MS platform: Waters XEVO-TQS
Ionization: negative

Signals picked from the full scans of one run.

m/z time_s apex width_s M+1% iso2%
261.505 434 6.2e6 24 - -
186.839 434 5.9e6 22 - -
162.312 434 5.5e6 20 - -
262.849 434 5.4e6 45 - -
259.904 436 1.4e7 31 - -
313.051 436 1.4e7 57 - -
161.863 436 1.2e7 35 - -
161.543 436 1.1e7 31 - -
261.313 436 8.0e6 33 - -
262.081 436 7.6e6 22 - -
260.736 436 7.3e6 43 - -
260.416 436 7.1e6 29 - -
330.660 436 6.9e6 45 - -
332.581 436 6.6e6 51 - -
186.903 436 6.4e6 20 - -
260.480 436 5.7e6 27 - -
186.582 436 5.5e6 14 - -
186.518 436 5.5e6 16 - -
160.198 438 1.4e7 35 - -
161.735 438 1.2e7 31 - -
161.607 438 1.1e7 31 - -
260.224 438 9.8e6 43 - -
261.377 438 9.8e6 29 - -
260.160 438 9.6e6 35 - -
261.761 438 8.2e6 24 - -
261.697 438 7.4e6 24 - -
258.303 438 7.0e6 59 - -
186.711 438 6.8e6 16 - -
260.992 438 6.7e6 27 - -
187.031 438 6.7e6 24 - -
262.145 438 6.6e6 20 - -
186.646 438 6.5e6 12 - -
410.569 438 6.3e6 27 - -
338.087 438 6.2e6 10 - -
263.106 438 5.8e6 33 - -
260.352 438 5.7e6 20 - -
337.575 438 5.7e6 18 - -
278.858 438 5.7e6 18 - -
262.017 438 5.6e6 18 - -
262.465 438 5.6e6 31 - -
337.447 438 4.4e6 16 - -
237.043 440 1.4e7 82 - -
259.776 440 1.4e7 29 - -
259.520 440 1.4e7 29 - -
259.392 440 1.4e7 27 - -
260.096 440 1.4e7 29 - -
259.263 440 7.9e6 39 - -
160.327 440 7.1e6 27 - -
186.775 440 7.0e6 18 - -
281.035 440 6.8e6 16 - -
334.758 440 5.8e6 37 - -
337.767 440 5.2e6 10 - -
410.953 440 4.6e6 31 - -
159.366 443 8.1e6 67 - -
330.596 443 8.0e6 51 - -
261.569 443 7.8e6 24 - -
262.721 443 7.4e6 45 - -
330.404 443 7.1e6 47 - -
330.724 443 6.9e6 49 - -
230.192 443 6.6e6 24 - -
410.889 443 6.4e6 27 - -
332.261 443 6.3e6 20 - -
261.825 443 6.0e6 22 - -
187.159 443 5.9e6 14 - -
259.968 445 1.4e7 37 - -
258.239 445 1.2e7 71 - -
162.120 445 9.7e6 29 - -
260.864 445 8.8e6 51 - -
332.517 445 8.0e6 47 - -
162.248 445 7.8e6 33 - -
263.042 445 7.5e6 31 - -
332.453 445 7.3e6 53 - -
260.672 445 7.3e6 51 - -
410.825 445 6.4e6 22 - -
234.162 445 6.2e6 37 - -
410.441 445 6.2e6 27 - -
332.773 445 5.9e6 43 - -
410.761 445 5.9e6 22 - -
313.499 445 5.2e6 20 - -
263.298 445 4.8e6 14 - -
310.426 447 1.3e7 51 - -
254.205 447 1.3e7 86 - -
330.788 447 7.6e6 41 - -
262.657 447 6.7e6 39 - -
410.505 447 5.9e6 16 - -
262.593 447 5.7e6 35 - -
411.017 447 4.8e6 20 - -
313.371 449 9.9e6 59 - -
260.608 449 7.1e6 55 - -
262.785 449 6.5e6 31 - -
263.170 449 6.3e6 14 - -
260.544 449 5.8e6 29 - -
410.633 449 5.6e6 24 - -
334.438 449 5.4e6 37 - -
260.800 451 7.6e6 49 - -
147.262 451 6.9e6 16 - -
262.913 451 6.3e6 35 - -
332.901 451 6.1e6 49 - -
334.886 451 5.2e6 49 - -
310.362 453 1.1e7 57 - -
334.822 453 5.7e6 57 - -
122.030 453 4.2e6 24 - -
236.339 455 1.2e7 75 - -
232.177 455 9.2e6 67 - -
334.310 455 7.0e6 35 - -
262.977 455 5.9e6 31 - -
334.502 455 5.1e6 47 - -
313.435 457 7.2e6 63 - -
334.566 457 5.1e6 22 - -
330.532 459 7.4e6 51 - -
323.040 459 4.9e6 14 - -
235.314 461 1.1e7 77 - -
332.645 461 7.0e6 55 - -
233.393 461 6.7e6 59 - -
333.093 461 4.7e6 16 - -
236.403 463 1.2e7 84 - -
254.269 463 1.1e7 47 - -
233.329 463 1.0e7 82 - -
253.244 463 8.8e6 65 - -
276.937 463 6.5e6 24 - -
234.162 463 6.4e6 12 - -
330.852 463 5.3e6 49 - -
237.171 465 1.2e7 82 - -
334.182 465 3.6e6 18 - -
146.814 467 6.8e6 18 - -
276.617 467 6.7e6 33 - -
254.333 467 5.7e6 20 - -
278.922 469 1.4e7 39 - -
278.858 469 1.3e7 27 - -
279.114 469 7.4e6 27 - -
322.400 469 6.2e6 24 - -
260.992 469 5.1e6 16 - -
237.235 471 7.5e6 71 - -
279.178 471 7.4e6 16 - -
377.274 471 5.7e6 16 - -
281.099 471 4.4e6 16 - -
278.538 473 8.9e6 45 - -
322.464 473 6.8e6 45 - -
278.474 475 8.7e6 24 - -
278.346 475 7.8e6 29 - -
276.425 475 6.2e6 24 - -
277.129 475 6.2e6 14 - -
276.489 475 6.2e6 29 - -
236.211 475 5.4e6 45 - -
278.282 475 5.0e6 14 - -
276.361 475 4.7e6 20 - -
327.266 477 6.5e6 49 - -
347.436 477 5.5e6 14 - -
322.272 479 4.7e6 12 - -
324.385 485 1.4e7 37 - -
236.275 485 1.3e7 61 - -
324.321 485 1.2e7 20 - -
324.257 485 1.2e7 22 - -
278.410 485 1.2e7 35 - -
322.656 485 1.1e7 37 - -
278.730 485 1.1e7 57 - -
278.794 485 1.0e7 37 - -
278.986 485 1.0e7 47 - -
340.649 485 1.0e7 12 - -
276.809 485 9.7e6 55 - -
132.277 485 9.5e6 37 - -
276.745 485 8.8e6 88 - -
278.666 485 8.8e6 43 - -
276.873 485 8.8e6 41 - -
276.553 485 8.2e6 53 - -
322.528 485 8.1e6 20 - -
474.724 487 1.3e7 12 - -
476.389 487 1.2e7 12 - -
278.602 487 1.0e7 82 - -
276.681 487 9.6e6 16 - -
476.453 487 9.3e6 12 - -
248.250 487 8.2e6 24 - -
277.065 487 7.6e6 37 - -
280.715 489 1.2e7 24 - -
277.001 489 8.6e6 41 - -
322.592 489 6.7e6 29 - -
226.606 491 9.9e6 31 - -
224.364 491 8.4e6 43 - -
226.670 491 8.1e6 41 - -
212.646 493 1.2e7 24 - -
248.186 493 1.1e7 77 - -
226.990 493 7.6e6 33 - -
247.545 496 1.2e7 75 - -
227.182 496 7.5e6 27 - -
180.371 498 1.4e7 67 - -
249.914 498 7.7e6 20 - -
247.737 500 1.4e7 69 - -
181.331 500 1.0e7 37 - -
247.353 500 9.4e6 27 - -
146.750 500 9.0e6 16 - -
249.658 500 6.3e6 18 - -
226.542 502 8.8e6 45 - -
180.307 502 7.4e6 12 - -
247.417 504 9.6e6 27 - -
169.932 506 9.3e6 12 - -
393.345 508 8.0e6 39 - -
410.569 510 1.3e7 47 - -
146.878 510 1.2e7 80 - -
146.558 510 9.8e6 18 - -
227.054 510 9.2e6 61 - -
